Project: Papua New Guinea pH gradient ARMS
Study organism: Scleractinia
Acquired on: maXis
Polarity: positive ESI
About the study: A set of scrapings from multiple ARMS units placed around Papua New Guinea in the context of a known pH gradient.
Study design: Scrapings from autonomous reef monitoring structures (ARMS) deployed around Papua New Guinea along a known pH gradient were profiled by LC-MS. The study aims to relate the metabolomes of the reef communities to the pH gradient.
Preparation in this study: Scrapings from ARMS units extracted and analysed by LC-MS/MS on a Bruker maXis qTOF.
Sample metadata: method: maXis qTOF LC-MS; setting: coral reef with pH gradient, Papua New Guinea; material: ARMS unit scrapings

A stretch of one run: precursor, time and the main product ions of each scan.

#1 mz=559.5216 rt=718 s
# ++++ [> 60 %]
559.5150
# ++ [5–25 %]
158.9571	218.9189	226.9496	284.9178
# + [≤ 5 %]
84.0739	187.0382	197.9745	205.0197	213.1140	216.9245	230.9351	273.1405	276.9427	298.9143	299.9146	357.1347	358.0718	366.8877	385.2735	411.5026	434.8896	447.4125	473.3286	535.7991	551.6976	557.2366	557.4998

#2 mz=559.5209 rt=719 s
# ++++ [> 60 %]
559.5156
# ++ [5–25 %]
158.9643	162.9425	198.9469	200.9498	218.9186	221.1099	226.9515	227.9493	230.9259	285.9329	289.9210	353.9181	362.9304	371.8832	421.8975	557.4956
# + [≤ 5 %]
159.0764	216.9218	278.9495	287.1423	354.8997	359.1527	502.3405	548.9001	555.9725	556.7330	557.7994

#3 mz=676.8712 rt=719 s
# ++++ [> 60 %]
336.9217
# +++ [25–60 %]
158.9643	200.9505	226.9549	265.9610	266.9688	362.9256	404.9143	405.9134	498.8851
# ++ [5–25 %]
108.9478	137.1151	197.9909	243.9423	268.9595	270.9843	302.2137	337.9253	338.9358	430.9103	445.3682	470.9433	472.9025	566.8965	582.9648	583.8541	651.8517	674.5604

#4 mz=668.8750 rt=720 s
# ++++ [> 60 %]
226.9509
# +++ [25–60 %]
158.9604	362.9258	430.9115	498.8925	566.8912
# ++ [5–25 %]
149.0168	150.1266	228.7862	235.1360	259.9169	265.9677	270.9795	294.9429	297.1214	311.9217	326.8982	363.9396	382.1300	420.8835	431.9073	499.0042	502.8839	515.3355	629.0714	634.8620	635.8580	666.6277

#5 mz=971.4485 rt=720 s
# ++++ [> 60 %]
226.9515	362.9277	430.9136	498.9036	767.4762
# +++ [25–60 %]
566.8857	634.8726	702.8463	835.4546
# ++ [5–25 %]
158.9615	228.9488	294.9390	309.1266	352.8736	353.0905	431.9090	522.5939	566.7882	624.8506	635.8802	768.4647	769.4639	770.8510	836.4634	838.8386	903.4587	906.7772	906.8228

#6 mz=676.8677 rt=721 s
# ++++ [> 60 %]
336.9248	404.9102
# +++ [25–60 %]
200.9476	265.9574	362.9258	401.9277	430.9124	472.8998	498.8831
# ++ [5–25 %]
129.9790	158.9692	226.9465	227.9571	242.9199	270.9795	294.9383	333.9560	335.0370	338.9608	363.9312	378.9152	405.0029	407.9486	462.2911	469.9326	582.8724	582.9541	608.8823

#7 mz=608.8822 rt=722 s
# ++++ [> 60 %]
336.9243
# +++ [25–60 %]
200.9514	226.9475	430.9022
# ++ [5–25 %]
158.9635	228.9553	242.9208	243.9299	265.9610	266.9633	270.9881	294.9355	331.1007	337.9290	362.9204	379.9049	401.9178	403.9432	404.9033	405.9215	407.9650	443.1744	448.1614	449.8989	472.9045	474.9374	499.9037	583.8784

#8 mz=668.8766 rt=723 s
# ++++ [> 60 %]
226.9522
# +++ [25–60 %]
158.9626	362.9237	430.9173	498.9059
# ++ [5–25 %]
171.8514	200.9513	226.1611	265.9604	284.2135	294.9406	326.9000	363.9289	366.9959	394.8941	422.8847	434.8737	437.8628	461.9001	498.9847	566.8838	568.8950	570.8829	632.7690	634.8563	634.9075	653.9848	665.4656

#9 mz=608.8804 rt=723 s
# ++++ [> 60 %]
200.9536	336.9264
# +++ [25–60 %]
226.9525	265.9609	362.9308	404.9120
# ++ [5–25 %]
134.9986	158.9670	197.9720	198.9869	201.9427	227.9694	242.9216	270.9673	270.9933	298.9199	305.1732	312.9154	338.9626	401.9345	406.9500	430.8657	470.9561	472.9232	473.1570	515.8671	538.5306	606.8776

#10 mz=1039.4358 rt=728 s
# ++++ [> 60 %]
226.9510	498.9085	566.8921	702.8641
# +++ [25–60 %]
362.9312	430.9144	634.8853	904.4539
# ++ [5–25 %]
242.9292	339.9290	363.9286	364.9347	499.9014	533.9208	635.8303	695.8156	703.9604	768.4985	770.7265	770.8640	785.9003	812.5679	835.4624	903.0700	903.4623	906.8153	975.8466	1003.8151

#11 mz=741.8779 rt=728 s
# ++++ [> 60 %]
433.2338
# ++ [5–25 %]
120.9624	158.9615	200.9531	226.9512	242.9214	243.9546	265.9649	266.9811	267.0299	287.1417	313.2698	314.0272	336.9308	362.9327	366.0913	401.9377	402.9436	415.2208	430.9260	446.9110	469.1855	472.9044	566.8754	570.8578	582.8597	738.4843	739.0631

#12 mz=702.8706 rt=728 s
# ++++ [> 60 %]
226.9529
# ++ [5–25 %]
158.9653	294.9401	362.9283	430.9164

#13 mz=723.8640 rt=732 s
# ++++ [> 60 %]
226.9530
# +++ [25–60 %]
158.9620	313.2743	362.9228	430.9155	432.9310	685.4279
# ++ [5–25 %]
107.9538	162.9589	227.9552	243.9471	265.9591	294.9441	315.2902	404.9305	448.8941	500.8954	502.8973	537.9234	540.9004	546.5472	563.1085	566.8218	605.9006	650.9116	702.8611	708.5016	721.4450

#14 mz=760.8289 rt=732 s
# ++++ [> 60 %]
226.9505
# +++ [25–60 %]
158.9620	430.9159	498.8970	556.8651
# ++ [5–25 %]
227.9578	228.9553	295.0967	303.0815	338.9418	362.9235	362.9633	393.3053	404.9246	406.9594	420.8851	422.8731	445.2445	467.5218	488.8676	489.0543	490.9416	558.8755	566.8836	624.8439	639.8546	702.8640	758.6229

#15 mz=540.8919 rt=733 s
# ++++ [> 60 %]
200.9534
# ++ [5–25 %]
129.9870	130.9324	132.9831	135.0029	158.9614	197.9751	201.9629	203.0391	226.9532	235.1286	237.1072	242.9282	243.9405	244.9237	262.8952	265.9589	270.9717	271.9784	319.9893	336.9218	406.2003	501.3312	506.8942

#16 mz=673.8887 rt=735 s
# ++++ [> 60 %]
226.9528	265.9630
# +++ [25–60 %]
200.9506	404.9094
# ++ [5–25 %]
90.9751	96.9195	129.9960	132.9855	158.9595	242.9318	255.9845	267.9633	273.1057	294.9544	298.9105	336.9253	337.0940	362.9223	364.9374	368.8726	381.2973	430.9173	442.9051	460.9184	515.8778	540.8162	642.4395	671.4620

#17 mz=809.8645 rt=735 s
# ++++ [> 60 %]
226.9518
# +++ [25–60 %]
265.9627	336.9347	401.9447	404.9147	469.9160
# ++ [5–25 %]
129.9926	135.0036	150.1301	227.9431	228.9508	294.9367	333.2065	362.9266	403.9418	431.9143	443.9318	472.9183	473.9120	498.9197	515.9021	566.8815	608.8585	650.8607	652.9033	718.8475	728.8655	807.6715

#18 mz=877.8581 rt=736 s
# ++++ [> 60 %]
226.9512
# +++ [25–60 %]
336.9334	362.9273	430.9175	472.9006	540.8919
# ++ [5–25 %]
158.9627	294.9439	333.9624	359.1681	379.9285	389.0363	401.9399	404.9017	404.9306	420.8728	430.9930	437.2126	469.9311	505.8539	537.9265	559.9229	566.8934	636.8656	770.8424	807.7431	874.6516	875.4993

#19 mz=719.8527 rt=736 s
# ++++ [> 60 %]
226.9556
# +++ [25–60 %]
158.9667	242.9291	313.2764	362.9276
# ++ [5–25 %]
174.9451	195.0359	210.0763	227.9585	243.9917	265.9576	273.1793	294.9612	305.1617	311.0443	311.9188	311.9505	314.2958	360.2627	364.9391	375.3688	380.9067	430.9132	447.9086	472.8908	522.7920	568.8967	617.3943

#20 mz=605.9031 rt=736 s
# ++++ [> 60 %]
226.9526
# +++ [25–60 %]
197.9791	200.9538	265.9624
# ++ [5–25 %]
90.9774	129.9871	134.9973	140.9581	158.9720	174.9425	183.0900	198.9604	204.2331	218.9191	232.0610	242.9328	268.9656	294.9423	301.9232	310.9284	362.9179	430.9062	439.1540	473.3987	515.8892	574.8695	580.1447	603.4109

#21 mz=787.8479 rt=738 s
# ++++ [> 60 %]
226.9549
# +++ [25–60 %]
294.9409	523.5975	676.8544
# ++ [5–25 %]
106.9537	191.1366	242.9234	243.9592	252.1031	267.0140	362.9293	379.9185	380.9298	402.9521	406.9490	430.9279	447.8954	448.8954	469.9156	498.9129	530.8494	566.9005	673.9219	692.8169	731.4869	740.8290	767.5023	770.8621

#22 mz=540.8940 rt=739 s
# ++++ [> 60 %]
200.9508
# +++ [25–60 %]
129.9874	135.0041	158.9633
# ++ [5–25 %]
132.9877	134.0224	175.9642	197.9751	199.0350	202.9568	226.9556	243.9311	243.9404	245.0981	246.8617	265.9580	266.9702	268.7715	270.9783	277.1391	285.2719	298.9135	310.9301	383.1683	485.3917	498.3901	499.2702	510.8089

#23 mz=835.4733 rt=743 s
# ++++ [> 60 %]
226.9502	430.9116
# +++ [25–60 %]
294.9326	362.9202	498.8995	767.4781
# ++ [5–25 %]
158.9633	173.0740	286.9490	330.3429	361.9250	362.9972	363.9357	431.9129	437.2476	474.9300	493.1125	495.1873	556.8395	566.8807	567.9011	634.8725	692.8248	702.8432	767.3992	767.8494	768.4670	769.5507

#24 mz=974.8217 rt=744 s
# ++++ [> 60 %]
430.9115	566.8852
# +++ [25–60 %]
226.9498	362.9255	498.8961	634.8706
# ++ [5–25 %]
158.9635	227.9549	242.9247	265.9593	294.9462	309.1511	353.0979	401.9168	432.9096	499.9702	567.8867	635.8708	702.8611	703.8652	709.0938	767.4755	770.8508	835.4609	837.5093	838.8337	906.8550	907.8619

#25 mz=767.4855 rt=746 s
# ++++ [> 60 %]
226.9498	362.9213
# +++ [25–60 %]
158.9619	294.9369	430.9070	437.2030
# ++ [5–25 %]
124.9994	184.0686	295.9349	311.9209	420.8968	438.1972	440.2278	498.8936	634.8628	694.8318	702.8659
# + [≤ 5 %]
200.9553	205.1552	228.9482	266.9546	354.8906	357.1700	376.1305	499.8969	574.1735	755.4546	765.4502

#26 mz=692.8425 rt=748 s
# ++++ [> 60 %]
226.9511
# +++ [25–60 %]
216.9222	265.9611
# ++ [5–25 %]
140.0794	149.9934	158.9677	174.9385	193.2430	217.9232	218.9115	243.9400	244.9855	286.9106	294.9281	294.9521	303.1566	336.9285	352.9040	352.9690	394.2873	420.8777	421.8704	434.8947	490.0231	498.9002	548.8507	570.8686	609.8912

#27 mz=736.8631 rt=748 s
# ++++ [> 60 %]
226.9793	430.9674
# +++ [25–60 %]
362.9722	498.9641	566.9647
# ++ [5–25 %]
158.9818	174.9552	201.9851	227.9906	271.0217	294.9740	297.0369	313.3245	336.9781	352.9536	364.9783	366.2303	401.9817	431.9761	463.9195	465.2751	569.0302	570.9594	603.1545	660.9055	702.9520	704.6046	725.7878

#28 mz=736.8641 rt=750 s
# ++++ [> 60 %]
226.9931
# +++ [25–60 %]
430.9916	498.9892	566.9958	634.9890
# ++ [5–25 %]
158.9927	159.1759	227.9916	228.1187	253.1780	294.9875	295.9803	327.9566	334.0094	339.0164	362.9912	363.9964	393.3670	413.0809	431.9906	432.9703	464.9814	470.0178	522.7183	524.6996	567.0784	640.2246	702.9867

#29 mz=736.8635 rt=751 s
# ++++ [> 60 %]
226.9659
# +++ [25–60 %]
430.9358	566.9316
# ++ [5–25 %]
158.9732	200.9662	227.9711	228.9651	294.9575	295.9688	313.3040	352.9230	362.9456	363.9615	379.9212	431.9561	466.2410	498.9271	603.1638	634.9268	634.9867	668.8727	694.9032	702.9044	706.9534	709.1724	733.6376	734.5788	734.6245

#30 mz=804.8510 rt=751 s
# ++++ [> 60 %]
226.9637	362.9495	430.9405
# +++ [25–60 %]
158.9754	498.9296	566.9206
# ++ [5–25 %]
227.9731	260.9650	294.9478	431.9511	437.2105	460.9617	462.9807	469.9483	492.0901	499.9221	529.0356	530.8820	537.9673	542.9642	605.3506	634.9143	651.9238	702.9025	703.9087	770.8954	771.8736	772.9024

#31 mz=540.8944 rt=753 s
# ++++ [> 60 %]
200.9533
# +++ [25–60 %]
158.9657	226.9497
# ++ [5–25 %]
129.9855	135.0002	148.0039	193.0910	197.9734	201.0784	203.1466	227.9485	240.1812	242.9320	243.9464	265.9519	270.9680	277.1785	282.2744	298.9957	371.1443	405.9270	411.2330	537.6306	538.5262
# + [≤ 5 %]
198.9533	340.9994	402.8015	476.3269

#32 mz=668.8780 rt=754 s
# ++++ [> 60 %]
226.9510	362.9241	430.9115
# +++ [25–60 %]
158.9637	498.8958	566.8819
# ++ [5–25 %]
150.1228	209.0809	226.8203	227.9594	249.1494	294.9376	336.9216	363.9278	364.9215	365.2447	431.9043	462.8764	465.2129	502.8605	533.9733	537.9402	605.0262	634.8711	635.8797	636.8614	660.8349	663.2401

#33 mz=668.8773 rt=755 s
# ++++ [> 60 %]
226.9517
# +++ [25–60 %]
362.9281	430.9174
# ++ [5–25 %]
158.9637	159.9645	174.9414	200.9516	226.1644	227.2282	227.9547	228.9624	294.9409	295.9480	308.0975	326.8861	362.7806	364.9368	394.0508	394.8871	399.9592	447.8982	498.9161	566.8900	567.8857	570.8694	571.1786	583.8812	634.8914

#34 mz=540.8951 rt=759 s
# ++++ [> 60 %]
200.9530
# +++ [25–60 %]
129.9878	226.9502
# ++ [5–25 %]
106.9553	132.9871	135.0038	137.0555	174.9522	197.9810	201.9490	221.9734	228.9598	239.1282	243.9425	249.1844	251.1266	265.9570	266.9088	266.9706	271.0540	298.9242	311.9244	336.9332	337.9385	405.0145	471.0266	492.7731	538.5276

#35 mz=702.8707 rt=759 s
# ++++ [> 60 %]
226.9526
# +++ [25–60 %]
362.9280
# ++ [5–25 %]
158.9653	294.9388	430.9149
# + [≤ 5 %]
227.9506

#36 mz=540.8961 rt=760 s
# ++++ [> 60 %]
200.9525	226.9527
# +++ [25–60 %]
129.9872	243.9404
# ++ [5–25 %]
132.9854	133.9925	135.0034	155.1756	174.9572	197.9741	199.9739	201.0673	201.9572	202.9528	203.0702	231.9231	242.9237	265.9584	268.9378	269.0325	270.9847	272.3231	277.1821	282.3115	354.2308	400.2498	417.1427	538.6146

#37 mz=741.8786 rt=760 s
# ++++ [> 60 %]
226.9523	265.9618	336.9270
# +++ [25–60 %]
401.9354	447.8871
# ++ [5–25 %]
106.9510	135.0034	158.9636	174.9440	184.0785	184.9192	197.9695	198.9592	228.9504	263.1727	267.9631	268.9365	269.9570	294.9388	333.9693	362.9269	393.3085	430.9158	431.9039	474.9993	604.4783	611.8843	739.6984

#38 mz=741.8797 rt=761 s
# ++++ [> 60 %]
226.9744
# +++ [25–60 %]
265.9889	336.9576	362.9611
# ++ [5–25 %]
158.9811	184.0969	200.9755	232.9234	235.0361	263.3315	266.0319	268.9974	301.2430	303.0107	311.9622	333.9882	363.9665	365.1939	378.9407	381.3372	401.9698	404.2177	404.9641	447.9576	471.0342	498.9455	514.9362	739.1338

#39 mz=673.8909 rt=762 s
# ++++ [> 60 %]
200.9695	226.9745	336.9576
# +++ [25–60 %]
242.9516	265.9906
# ++ [5–25 %]
106.9576	158.9776	174.0702	225.8280	227.9711	238.0051	267.9962	294.9821	307.9781	333.9846	347.2291	369.1869	393.0874	393.3518	399.1678	430.9343	459.3798	476.9574	525.4382	540.9296	575.0094	629.4883	671.4509

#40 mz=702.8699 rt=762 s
# ++++ [> 60 %]
226.9742
# +++ [25–60 %]
362.9622
# ++ [5–25 %]
158.9806	227.9778	294.9703	430.9548
# + [≤ 5 %]
363.9698

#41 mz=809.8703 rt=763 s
# ++++ [> 60 %]
226.9743
# +++ [25–60 %]
158.9816	362.9627	430.9417	719.9104
# ++ [5–25 %]
129.9995	134.0309	160.9836	174.9506	216.1212	265.9896	268.0087	302.2346	336.9705	364.9802	401.9709	402.0550	402.9835	430.9699	441.3324	470.9555	487.2562	491.9550	570.9017	570.9445	573.9206	634.9330	779.5531

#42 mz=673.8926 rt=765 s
# ++++ [> 60 %]
226.9831	265.9970
# +++ [25–60 %]
200.9841	362.9733
# ++ [5–25 %]
158.9890	181.1107	197.0991	198.0021	228.9870	242.9693	243.9682	252.9433	267.0074	286.2368	293.1745	294.9800	309.2069	335.0023	336.9747	401.2180	404.9661	435.9318	446.9366	448.0028	469.3393	498.9795	557.0107	636.1218

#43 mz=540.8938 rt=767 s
# ++++ [> 60 %]
200.9777
# +++ [25–60 %]
226.9832
# ++ [5–25 %]
90.9853	135.0268	140.1669	149.1060	174.9691	198.0010	199.0085	201.9873	204.1655	239.1509	263.1599	266.0022	268.9774	294.1692	294.2067	294.9821	297.3386	310.9634	362.9791	437.2856	484.4096	503.5671	506.5504	519.9281	537.6927	538.6899

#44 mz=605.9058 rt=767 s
# ++++ [> 60 %]
200.9790	226.9828
# +++ [25–60 %]
130.0050	198.0027	242.9528	266.0005
# ++ [5–25 %]
158.9858	174.9782	266.1418	267.9860	268.9742	298.9504	299.9664	305.1836	336.0363	336.9730	366.8059	369.2419	378.9762	379.2562	387.3415	421.9444	430.9742	435.9632	440.3208	475.9358	603.4838	603.5537

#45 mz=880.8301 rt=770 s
# ++++ [> 60 %]
227.0092
# +++ [25–60 %]
363.0176	431.0181	470.0338	606.0474	609.0152
# ++ [5–25 %]
106.9748	217.1585	311.0755	335.0149	405.0198	432.0084	529.1373	538.0338	539.0591	543.0685	544.0291	567.0259	609.0742	610.0202	611.0579	635.0180	636.0215	678.0298	679.0720	742.0338	747.0822	841.9464

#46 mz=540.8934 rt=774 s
# ++++ [> 60 %]
200.9638	226.9666
# +++ [25–60 %]
158.9712	197.9855
# ++ [5–25 %]
106.9566	129.9936	130.9962	132.9763	134.0226	135.0094	163.0790	201.9735	202.0159	202.9704	221.9818	243.2606	263.1446	265.9724	267.0786	277.1537	310.2870	336.9517	362.9552	379.9307	405.2876	408.9016	419.2486	485.4961

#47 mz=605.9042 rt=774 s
# ++++ [> 60 %]
200.9622	226.9631
# +++ [25–60 %]
265.9776	336.9525
# ++ [5–25 %]
129.9961	132.9969	158.9701	197.9863	198.9613	227.9788	232.9367	235.1471	268.9715	293.2173	294.9482	301.2356	302.2313	304.0088	354.9128	362.9421	364.1923	434.9103	437.2081	486.4525	525.2811	532.3841	564.0159	603.4488

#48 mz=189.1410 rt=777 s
# ++++ [> 60 %]
134.0981
# +++ [25–60 %]
149.1177	174.1128
# ++ [5–25 %]
117.0583	130.0639	134.1537	135.0980	135.9716	146.0902	150.1325	158.0797	158.0972	161.1142	172.1126	173.1036

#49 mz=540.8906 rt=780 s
# ++++ [> 60 %]
200.9533
# +++ [25–60 %]
226.9538
# ++ [5–25 %]
106.9513	125.0210	129.9895	135.0040	136.0046	168.2011	197.9730	201.9579	202.9887	221.1502	238.9256	249.1660	265.9527	265.9769	270.9922	271.0807	294.9433	313.3219	317.1805	407.2250	407.2973	471.3558	483.2996	507.7924	509.1926	538.6210

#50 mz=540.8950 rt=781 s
# ++++ [> 60 %]
200.9514
# +++ [25–60 %]
158.9657	226.9541
# ++ [5–25 %]
90.9731	129.9869	132.9854	135.0012	173.0881	174.9547	180.1041	193.0831	202.9825	221.1289	227.9544	242.9377	243.9468	266.9606	270.9754	317.8925	331.2474	336.9293	338.9121	359.2227	360.9561	401.3338	537.6685	538.2178	538.6138

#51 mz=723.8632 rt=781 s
# ++++ [> 60 %]
226.9518
# +++ [25–60 %]
362.9285	430.9114	566.8849
# ++ [5–25 %]
158.9618	200.9546	232.9033	265.9568	269.9670	294.9408	295.9482	336.9293	353.1008	379.9265	381.1066	385.0797	435.1778	469.9281	471.0954	472.8853	517.8772	533.2935	540.8898	605.9230	611.9044	634.9902	721.5718	721.9717
